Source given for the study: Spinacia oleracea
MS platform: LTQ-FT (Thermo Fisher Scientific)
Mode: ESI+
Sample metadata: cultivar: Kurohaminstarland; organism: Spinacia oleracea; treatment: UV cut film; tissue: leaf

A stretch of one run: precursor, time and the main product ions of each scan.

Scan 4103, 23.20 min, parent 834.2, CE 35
#m/z,I(rel)
333.1,3025
620.2,3081
695.9,3894
738.3,4475
752.4,6831
793.5,5581
802.4,6514
803.2,3330
810.3,10000
815.1,2595

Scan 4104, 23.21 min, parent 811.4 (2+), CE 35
#m/z,I(rel)
666.1,2600
680.0,7871
680.9,1791
722.6,1973
736.6,10000
737.4,2125
788.1,1760
1164.4,1876
1165.5,1968
1222.4,1028

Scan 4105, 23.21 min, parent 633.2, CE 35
#m/z,I(rel)
311.3,4150
356.0,4329
465.1,4358
513.7,7329
551.2,3892
562.7,4465
571.0,4641
597.0,4561
609.7,10000
615.2,7983

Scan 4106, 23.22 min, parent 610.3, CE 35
#m/z,I(rel)
195.1,1549
236.1,920
365.2,1265
368.2,1117
397.2,10000
398.3,2217
436.2,1079
448.2,9854
449.2,2216
577.2,2235

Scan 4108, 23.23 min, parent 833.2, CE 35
#m/z,I(rel)
318.1,2124
333.1,10000
339.0,3733
375.1,671
495.0,1324
657.2,622
723.3,804
809.6,2096
811.1,863
815.2,1523

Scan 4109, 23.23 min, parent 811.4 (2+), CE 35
#m/z,I(rel)
666.1,2817
680.0,6792
680.9,1545
723.0,1580
736.5,10000
737.4,2404
788.2,1403
793.4,1115
1164.4,2056
1165.4,1765

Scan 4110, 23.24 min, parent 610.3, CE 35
#m/z,I(rel)
195.1,2108
236.1,1066
365.2,1337
368.1,1143
397.2,10000
398.2,2886
436.1,1387
448.2,9927
449.2,2534
577.3,2412

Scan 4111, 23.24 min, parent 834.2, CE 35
#m/z,I(rel)
318.1,4980
333.2,10000
339.1,5396
681.9,4209
696.0,8179
745.4,4429
752.3,8418
788.8,4143
802.8,5889
816.3,5059

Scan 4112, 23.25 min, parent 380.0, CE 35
#m/z,I(rel)
310.0,726
311.0,2734
311.9,10000

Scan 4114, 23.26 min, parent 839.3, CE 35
#m/z,I(rel)
627.1,2491
640.3,493
657.2,580
659.0,8516
677.1,471
789.1,2695
802.5,467
807.1,1024
820.4,2190
821.1,10000

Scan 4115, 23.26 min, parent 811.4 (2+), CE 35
#m/z,I(rel)
666.1,2600
679.7,3306
680.5,4265
722.6,1897
736.5,10000
737.4,1550
788.1,1844
1065.4,1010
1164.5,1945
1165.5,1486

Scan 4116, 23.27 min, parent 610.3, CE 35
#m/z,I(rel)
195.1,1943
236.2,927
365.2,1437
368.1,1117
397.2,9609
398.2,2356
436.2,1351
448.2,10000
449.2,2463
577.3,2207

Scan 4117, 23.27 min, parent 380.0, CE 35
#m/z,I(rel)
310.0,925
311.0,3206
311.9,10000

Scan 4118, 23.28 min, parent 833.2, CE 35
#m/z,I(rel)
333.2,10000
339.1,4321
495.1,4272
712.2,5781
744.7,5371
767.2,4829
800.4,2793
809.3,4717
814.4,2605
823.8,5752

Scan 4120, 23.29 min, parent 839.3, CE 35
#m/z,I(rel)
627.2,2335
659.0,6899
687.8,524
708.4,570
788.1,475
789.0,1802
802.3,409
807.1,497
811.4,972
821.0,10000

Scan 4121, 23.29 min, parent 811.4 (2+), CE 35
#m/z,I(rel)
666.4,1898
680.1,5801
680.9,1042
723.0,1405
736.6,10000
737.4,1570
788.1,1555
1164.5,1570
1165.5,1285
1221.5,953

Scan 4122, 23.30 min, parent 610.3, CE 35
#m/z,I(rel)
195.1,1786
236.1,945
365.2,1372
368.1,1126
397.2,9644
398.2,2410
436.1,1247
448.1,10000
449.2,2161
577.2,2290

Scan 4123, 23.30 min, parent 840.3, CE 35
#m/z,I(rel)
554.0,4897
660.2,5151
731.2,4253
738.4,7056
739.1,3684
765.0,9165
789.8,4373
816.8,7925
821.4,8252
822.3,10000

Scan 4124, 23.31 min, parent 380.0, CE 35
#m/z,I(rel)
310.0,988
311.0,3625
311.9,10000

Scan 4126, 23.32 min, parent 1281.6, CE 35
#m/z,I(rel)
412.2,10000

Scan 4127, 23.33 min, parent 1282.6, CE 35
#m/z,I(rel)
531.4,863
963.1,6562
1011.3,10000

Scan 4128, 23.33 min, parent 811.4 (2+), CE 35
#m/z,I(rel)
666.1,2430
680.1,6655
680.9,1942
723.1,1859
736.6,10000
737.4,1954
788.5,1117
1164.4,1934
1165.5,1515
1221.5,969

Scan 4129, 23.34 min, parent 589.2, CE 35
#m/z,I(rel)
280.2,2136
307.3,1989
311.3,2190
323.2,4219
325.4,2137
523.1,4148
541.1,4001
559.0,10000
571.3,3125
572.8,2323

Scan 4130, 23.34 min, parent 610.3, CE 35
#m/z,I(rel)
195.1,1816
236.2,1047
365.2,1268
368.2,1230
397.2,9766
398.2,2466
436.1,1089
448.2,10000
449.2,2444
577.2,2286

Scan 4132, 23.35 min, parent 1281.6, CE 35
#m/z,I(rel)
1135.4,10000

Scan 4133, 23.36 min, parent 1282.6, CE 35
#m/z,I(rel)
947.4,10000

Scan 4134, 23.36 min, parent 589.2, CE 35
#m/z,I(rel)
291.2,2195
311.1,8154
323.1,7505
335.1,3508
401.2,2666
505.0,1962
508.5,2264
541.1,7090
559.1,10000
571.3,1738

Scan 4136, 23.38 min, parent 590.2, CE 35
#m/z,I(rel)
188.1,3743
311.1,3630
323.3,3191
378.0,4358
525.2,4197
557.9,3564
559.3,3286
560.1,10000
561.1,2345
569.1,2656

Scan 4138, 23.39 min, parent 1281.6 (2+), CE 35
#m/z,I(rel)
1113.1,10000
1113.7,3291
1927.6,3027

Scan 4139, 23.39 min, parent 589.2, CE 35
#m/z,I(rel)
311.1,8813
322.7,2854
323.3,7095
335.1,2832
365.0,2959
373.3,2256
523.1,4744
540.7,3108
557.3,2808
559.1,10000

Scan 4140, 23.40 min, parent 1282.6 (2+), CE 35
#m/z,I(rel)
1626.9,10000
1850.8,2812

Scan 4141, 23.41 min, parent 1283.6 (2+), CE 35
#m/z,I(rel)
681.3,2397
897.3,4934
1121.3,10000

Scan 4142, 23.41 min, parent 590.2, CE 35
#m/z,I(rel)
414.1,2751
474.1,2629
488.3,3730
510.6,3523
524.0,3782
536.3,4050
559.2,4321
560.1,10000
572.3,3032
573.8,4963

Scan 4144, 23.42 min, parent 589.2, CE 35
#m/z,I(rel)
309.0,2632
310.9,2786
315.1,2335
323.3,10000
401.1,1924
416.8,3440
505.2,1895
541.1,3254
559.2,4187
561.6,2163

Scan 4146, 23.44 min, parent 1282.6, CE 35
#m/z,I(rel)
438.5,6572
943.0,10000
1054.3,4209
1115.2,8008
1150.2,7305
1160.0,3203

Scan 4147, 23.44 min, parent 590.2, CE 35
#m/z,I(rel)
229.0,2408
308.2,3040
311.4,4189
324.2,9106
336.2,6724
359.2,10000
366.3,6001
431.2,5327
560.2,4626
572.4,8999

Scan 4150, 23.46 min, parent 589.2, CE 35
#m/z,I(rel)
213.0,4661
263.1,5327
279.2,4480
311.1,8887
314.8,6147
401.3,4851
496.9,3384
559.0,10000
561.2,3579
570.9,3894

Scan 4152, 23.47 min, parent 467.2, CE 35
#m/z,I(rel)
207.2,777
225.0,1558
305.1,10000
387.0,802
421.0,1085
448.6,917
449.3,1344
451.7,508

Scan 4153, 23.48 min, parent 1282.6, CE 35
#m/z,I(rel)
1258.2,10000

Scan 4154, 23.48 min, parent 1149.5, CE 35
#m/z,I(rel)
779.3,3718
789.3,9023
795.4,10000

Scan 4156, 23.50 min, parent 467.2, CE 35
#m/z,I(rel)
243.3,447
305.1,10000
362.3,520
387.1,898
391.4,676
411.4,453
423.2,1771
437.3,575
440.0,510
449.6,1021

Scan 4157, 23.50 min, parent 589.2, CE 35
#m/z,I(rel)
174.7,3743
243.3,2257
310.8,6470
323.3,5464
341.6,3889
426.5,3059
529.1,6875
545.2,4387
559.2,4812
570.7,10000

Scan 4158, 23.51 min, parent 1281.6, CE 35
#m/z,I(rel)
1067.0,10000

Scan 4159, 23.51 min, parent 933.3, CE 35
#m/z,I(rel)
471.9,2583
663.3,2444
734.2,2808
739.2,2725
805.3,7778
816.6,4438
854.9,10000
882.7,6450
886.8,5850
901.0,2727

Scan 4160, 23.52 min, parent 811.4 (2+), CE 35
#m/z,I(rel)
666.1,3015
679.7,4382
680.4,6118
722.6,2812
736.3,6094
737.1,10000
788.1,1992
1164.5,2932
1165.5,1969
1222.5,1451

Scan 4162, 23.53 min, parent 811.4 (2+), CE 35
#m/z,I(rel)
666.4,2122
680.0,8833
681.0,1798
723.1,1857
736.2,6528
737.0,10000
788.1,1904
1164.4,2661
1165.5,2272
1221.4,1455

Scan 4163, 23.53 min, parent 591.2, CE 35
#m/z,I(rel)
348.9,2097
379.2,2959
460.3,5791
494.2,3362
498.5,5776
528.3,2384
547.3,2198
555.1,2139
559.3,10000
573.3,5386

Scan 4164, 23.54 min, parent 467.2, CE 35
#m/z,I(rel)
225.3,2291
305.2,10000
343.3,2568
402.8,1018
409.4,1169
421.5,998
448.1,884
449.5,2091
450.2,1526
458.0,2766

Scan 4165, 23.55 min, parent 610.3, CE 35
#m/z,I(rel)
195.1,1724
236.2,1017
365.2,1364
368.1,1107
397.2,9570
398.2,2023
436.1,1191
448.2,10000
449.3,2129
577.3,2062

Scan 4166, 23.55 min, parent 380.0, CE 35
#m/z,I(rel)
311.1,1892
312.0,10000

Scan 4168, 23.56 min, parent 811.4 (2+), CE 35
#m/z,I(rel)
665.8,1847
666.5,2013
680.0,10000
722.6,2776
736.2,7256
736.8,7554
737.5,2800
788.6,1761
1164.5,2776
1165.5,2310

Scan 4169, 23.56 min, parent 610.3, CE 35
#m/z,I(rel)
195.1,1812
236.2,867
365.2,1428
368.2,1115
397.2,10000
398.2,2581
436.1,1154
448.2,9307
449.3,2104
577.2,2568

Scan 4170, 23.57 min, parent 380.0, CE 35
#m/z,I(rel)
310.1,1224
311.2,4907
312.0,10000

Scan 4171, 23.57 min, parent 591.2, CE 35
#m/z,I(rel)
389.2,4961
410.4,10000
415.3,4785
461.2,6143
475.0,4539
504.1,4519
544.4,6846
559.4,4958
572.5,8345
573.3,6650

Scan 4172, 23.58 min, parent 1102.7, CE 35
#m/z,I(rel)
485.3,1754
486.2,2529
608.2,1089
647.3,2316
648.4,3367
665.2,6699
666.3,10000
892.2,1261
1044.4,3044
1084.6,2654

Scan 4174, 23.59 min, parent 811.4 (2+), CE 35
#m/z,I(rel)
666.0,2947
680.1,9106
681.0,1530
722.6,2659
736.3,6704
736.9,10000
788.0,2646
1164.5,2544
1165.5,1987
1221.5,1421

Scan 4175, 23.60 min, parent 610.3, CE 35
#m/z,I(rel)
195.1,1860
365.2,1451
368.1,1097
397.2,9600
398.3,2490
436.2,1020
448.2,10000
449.2,2363
577.2,2297
578.2,1030

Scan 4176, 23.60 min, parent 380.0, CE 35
#m/z,I(rel)
310.1,770
311.2,3105
312.0,10000

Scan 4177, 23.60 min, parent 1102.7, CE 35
#m/z,I(rel)
485.2,1665
486.2,2092
607.2,1543
608.1,1112
647.3,2546
648.2,2654
665.2,7036
666.2,10000
1044.3,2651
1084.5,4075

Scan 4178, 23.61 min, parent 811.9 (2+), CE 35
#m/z,I(rel)
666.2,1719
666.9,1536
680.4,8970
722.9,1533
723.6,1688
736.7,6890
737.4,10000
788.7,2085
1165.5,2126
1166.4,2056

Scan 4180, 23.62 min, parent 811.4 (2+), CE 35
#m/z,I(rel)
666.1,2861
680.1,6958
680.9,1343
722.6,1631
736.5,10000
737.4,2242
788.1,1665
1164.5,1722
1165.5,1721
1222.5,991

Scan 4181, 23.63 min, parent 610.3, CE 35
#m/z,I(rel)
195.1,1924
365.2,1301
368.2,985
397.2,9653
398.2,2300
436.2,1196
448.2,10000
449.2,2046
577.2,2249
578.3,968

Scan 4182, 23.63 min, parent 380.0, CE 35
#m/z,I(rel)
310.1,1079
311.2,3994
312.0,10000

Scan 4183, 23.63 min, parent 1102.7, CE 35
#m/z,I(rel)
485.2,1993
486.3,1902
607.3,1114
647.3,2549
648.3,3865
665.2,7769
666.2,10000
1044.4,2327
1084.0,1677
1084.7,1929

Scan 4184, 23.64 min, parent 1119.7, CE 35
#m/z,I(rel)
559.5,8579
602.7,6719
707.4,2979
759.7,10000
857.2,4839
1031.4,4009
1036.3,2954
1037.9,3599

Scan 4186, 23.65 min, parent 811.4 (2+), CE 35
#m/z,I(rel)
666.0,2426
679.7,3298
680.4,4304
722.6,1628
736.6,10000
737.4,1649
788.0,1438
1164.5,1976
1165.5,1305
1221.4,879

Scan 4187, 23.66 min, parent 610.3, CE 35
#m/z,I(rel)
195.1,1915
365.2,1589
368.2,1143
397.2,9971
398.2,2267
436.1,1486
448.2,10000
449.2,2164
577.2,2223
578.4,946

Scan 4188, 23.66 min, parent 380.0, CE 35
#m/z,I(rel)
310.1,1105
311.2,4099
312.0,10000

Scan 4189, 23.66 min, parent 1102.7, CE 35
#m/z,I(rel)
339.2,1046
485.4,1489
486.2,1324
647.2,2690
648.3,2878
665.2,6343
666.3,10000
989.3,1005
1044.4,3193
1084.5,3591

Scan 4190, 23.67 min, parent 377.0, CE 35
#m/z,I(rel)
308.0,3242
309.1,10000

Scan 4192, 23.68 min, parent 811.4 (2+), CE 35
#m/z,I(rel)
665.7,1045
666.4,1901
680.0,7217
681.0,1193
723.0,1237
736.5,10000
737.4,2374
788.1,1901
1164.4,2013
1165.5,1920

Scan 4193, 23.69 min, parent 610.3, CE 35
#m/z,I(rel)
195.2,1614
236.3,909
365.2,1476
368.2,1070
397.2,10000
398.2,2408
436.2,1260
448.2,9985
449.1,2439
577.2,2500

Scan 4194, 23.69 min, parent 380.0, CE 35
#m/z,I(rel)
310.1,1107
311.1,3782
311.9,10000

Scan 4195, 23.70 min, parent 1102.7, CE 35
#m/z,I(rel)
485.3,1521
486.2,2040
607.2,981
647.3,1760
648.2,2954
665.4,7871
666.4,10000
892.3,974
1044.4,1547
1084.6,3845

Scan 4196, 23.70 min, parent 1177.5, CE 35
#m/z,I(rel)
705.0,4741
719.2,1097
745.0,1576
807.5,3208
974.1,801
984.2,10000
1007.7,997
1047.9,3408
1091.5,1428
1156.9,4072

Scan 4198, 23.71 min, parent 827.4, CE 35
#m/z,I(rel)
369.4,1350
691.2,1423
696.0,6504
707.0,1547
721.6,1638
753.1,2189
783.0,1792
791.0,1541
795.6,2085
809.2,10000

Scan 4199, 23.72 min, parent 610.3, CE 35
#m/z,I(rel)
195.1,1958
365.3,1335
368.2,1004
397.3,9336
398.3,2417
436.1,1498
448.2,10000
449.2,2233
577.2,2015
578.3,911

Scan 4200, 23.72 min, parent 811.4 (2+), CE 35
#m/z,I(rel)
666.1,2588
680.1,8232
680.9,2411
722.7,2377
736.3,5332
737.0,10000
788.1,1763
1164.5,2283
1165.5,2229
1222.5,1243

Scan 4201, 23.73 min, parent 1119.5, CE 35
#m/z,I(rel)
493.9,9419
693.2,4294
1041.9,10000

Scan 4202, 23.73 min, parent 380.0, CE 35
#m/z,I(rel)
310.0,922
311.0,3826
311.9,10000

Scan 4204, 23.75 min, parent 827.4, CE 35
#m/z,I(rel)
647.3,2891
655.7,3357
686.6,2917
696.1,2339
752.3,2690
753.1,4529
759.6,2273
786.0,2303
791.0,4619
809.2,10000

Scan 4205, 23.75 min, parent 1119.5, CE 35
#m/z,I(rel)
386.1,10000
949.6,6240

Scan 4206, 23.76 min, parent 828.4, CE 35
#m/z,I(rel)
472.5,4011
488.2,6479
634.1,6416
730.8,8232
752.6,4250
753.8,7319
784.1,6807
795.8,4275
805.8,9067
810.3,10000

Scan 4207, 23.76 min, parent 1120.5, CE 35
#m/z,I(rel)
505.4,5156
561.3,2544
765.7,2666
766.3,2612
784.4,4104
930.2,3386
973.5,2133
1010.5,10000
1023.6,3486
1093.4,3813

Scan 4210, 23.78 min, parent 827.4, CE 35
#m/z,I(rel)
421.4,2388
500.7,2971
629.6,3203
664.2,4172
665.2,2568
687.2,2834
744.5,3635
783.2,4478
791.1,2214
809.3,10000

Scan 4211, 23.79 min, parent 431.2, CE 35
#m/z,I(rel)
293.1,2192
305.3,2419
310.2,3032
315.3,3257
332.4,10000
360.7,2495
395.3,5034
403.3,2188
412.6,2815
413.3,6738

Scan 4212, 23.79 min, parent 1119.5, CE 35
#m/z,I(rel)
891.2,5625
943.0,10000

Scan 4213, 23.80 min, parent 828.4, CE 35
#m/z,I(rel)
270.3,3271
746.8,6436
753.1,6279
754.5,5430
781.2,4893
789.2,3286
792.4,3413
794.1,4260
809.6,10000
810.7,7056

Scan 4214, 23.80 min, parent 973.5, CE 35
#m/z,I(rel)
766.8,6460
790.1,4443
818.4,6328
851.4,10000
874.4,7173
884.2,5420
910.1,4741
935.7,7920
952.7,7305
955.3,4590

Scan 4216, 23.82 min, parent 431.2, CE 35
#m/z,I(rel)
217.1,1315
247.4,1544
259.6,1348
285.4,4060
287.1,1626
291.0,1370
329.1,2021
335.3,1543
395.0,3167
413.0,10000

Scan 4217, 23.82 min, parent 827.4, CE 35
#m/z,I(rel)
665.0,2708
682.0,2253
696.4,10000
701.6,3066
752.8,5166
791.0,2517
798.8,2551
803.9,2710
805.0,5161
809.5,4673

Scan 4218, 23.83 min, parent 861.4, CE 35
#m/z,I(rel)
417.3,10000
427.1,3821
473.0,6426
552.5,4216
631.2,4163
737.6,8354
786.6,4429
816.6,9067
829.1,4470
845.5,6138

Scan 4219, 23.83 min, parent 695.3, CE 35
#m/z,I(rel)
265.1,1677
285.4,1998
411.4,7847
429.3,6260
518.3,1383
537.4,2069
597.2,10000
637.6,1985
663.1,1434
677.1,6768

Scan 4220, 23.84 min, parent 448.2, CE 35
#m/z,I(rel)
163.2,1377
195.0,7505
213.3,1460
233.1,3523
250.8,10000
268.8,2230
399.7,1665
412.6,1465
430.4,5093
431.0,1415

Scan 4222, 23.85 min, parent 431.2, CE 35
#m/z,I(rel)
131.2,4763
258.1,4412
299.2,4631
332.4,4556
386.4,4150
399.1,4558
401.6,4104
407.6,6445
412.8,7349
413.5,10000

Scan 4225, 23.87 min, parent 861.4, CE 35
#m/z,I(rel)
353.3,4539
438.3,5210
648.6,4463
729.7,6357
769.5,5220
801.9,3723
805.3,3621
811.3,4478
824.9,3633
843.2,10000

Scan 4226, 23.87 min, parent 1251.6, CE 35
#m/z,I(rel)
1233.5,10000

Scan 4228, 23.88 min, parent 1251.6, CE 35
#m/z,I(rel)
996.4,10000
1093.1,3281

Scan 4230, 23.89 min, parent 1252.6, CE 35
#m/z,I(rel)
1090.1,10000

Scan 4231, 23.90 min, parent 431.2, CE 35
#m/z,I(rel)
182.0,3027
297.2,2399
356.3,2366
374.0,2363
377.4,2354
387.1,2325
408.8,3333
412.3,7061
413.1,10000
418.7,4753
